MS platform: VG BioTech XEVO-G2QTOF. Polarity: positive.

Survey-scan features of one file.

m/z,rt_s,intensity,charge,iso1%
141.959,8,1.1e2,-,-
97.968,11,1.4e2,-,-
141.960,16,7.7e1,-,-
141.955,17,3.5e1,-,-
97.968,31,9.2e1,-,-
97.967,34,1.2e2,-,-
141.957,36,5.6e1,-,-
84.045,53,3.1e2,-,-
162.021,67,5.0e1,-,-
76.022,83,8.2e1,-,-
162.025,84,9.9e1,-,-
111.008,92,8.8e1,-,-
163.038,130,4.0e2,-,-
163.030,132,8.7e1,-,-
161.022,132,5.1e1,-,-
120.081,137,6.9e2,-,-
499.120,168,7.7e1,-,-
163.038,168,1.8e2,-,-
325.073,169,8.8e1,-,-
447.094,170,7.6e1,-,-
337.091,171,3.5e1,-,-
691.189,176,2.7e2,-,-
448.120,176,1.1e2,-,-
325.066,176,6.6e1,-,-
139.038,177,7.3e1,-,-
145.028,185,1.3e3,-,-
135.043,185,8.4e2,-,-
117.033,185,6.1e2,-,-
163.039,185,1.3e4,1,11
355.103,185,8.2e2,-,-
107.050,185,2.0e2,-,-
89.039,185,1.8e2,-,-
146.030,187,1.8e2,-,-
164.038,191,1.2e2,-,-
163.039,204,2.3e3,1,10
113.060,209,6.2e1,-,-
934.262,225,2.7e2,-,-
147.044,228,1.0e3,-,-
119.049,228,3.7e2,-,-
91.055,228,2.1e2,-,-
165.018,244,6.3e1,-,-
304.041,244,2.4e2,-,-
303.050,245,5.7e3,1,17
85.028,245,1.7e2,-,-
465.113,245,1.6e2,-,-
449.105,281,4.6e2,-,-
288.058,282,4.9e1,-,-
509.177,284,8.7e1,-,-
547.208,292,5.0e1,-,-
349.111,292,3.7e1,-,-
509.179,305,3.8e2,-,-
528.176,306,3.7e1,-,-
491.163,307,4.6e1,-,-
491.172,311,2.6e2,-,-
491.159,313,7.3e1,-,-
155.085,313,2.7e1,-,-
509.179,315,6.7e2,-,-
608.148,316,1.7e2,-,-
171.078,316,7.1e1,-,-
607.154,316,4.0e2,-,-
495.198,317,2.1e1,-,-
591.154,320,1.0e3,-,-
493.182,320,4.1e2,-,-
475.184,320,1.1e2,-,-
229.085,322,2.0e1,-,-
510.171,328,7.8e1,-,-
509.184,329,3.7e2,-,-
500.192,331,7.7e1,-,-
481.196,331,1.2e2,-,-
527.203,331,8.6e1,-,-
607.135,331,8.3e1,-,-
413.156,332,4.4e1,-,-
527.193,333,2.0e2,-,-
528.198,340,6.2e1,-,-
527.192,342,1.3e2,-,-
491.183,342,1.0e2,-,-
509.181,342,3.0e2,-,-
491.171,342,2.0e2,-,-
511.186,343,1.2e2,-,-
528.190,344,4.4e1,-,-
509.198,345,1.7e2,-,-
483.198,353,1.3e3,1,34
483.205,354,1.2e3,1,36
465.183,355,1.4e2,-,-
484.199,358,1.8e2,-,-
510.179,381,5.6e1,-,-
493.189,399,5.3e2,-,-
509.182,413,7.2e1,-,-
149.022,450,2.3e2,-,-
149.026,692,2.1e2,-,-
149.928,714,1.7e2,-,-
108.903,715,8.8e1,-,-
149.936,716,1.0e2,-,-
105.953,721,6.5e1,-,-
153.144,734,3.5e1,-,-
141.961,783,1.2e2,-,-
97.972,783,7.9e1,-,-
97.967,791,7.9e1,-,-
141.958,799,8.8e1,-,-
96.961,806,7.8e1,-,-
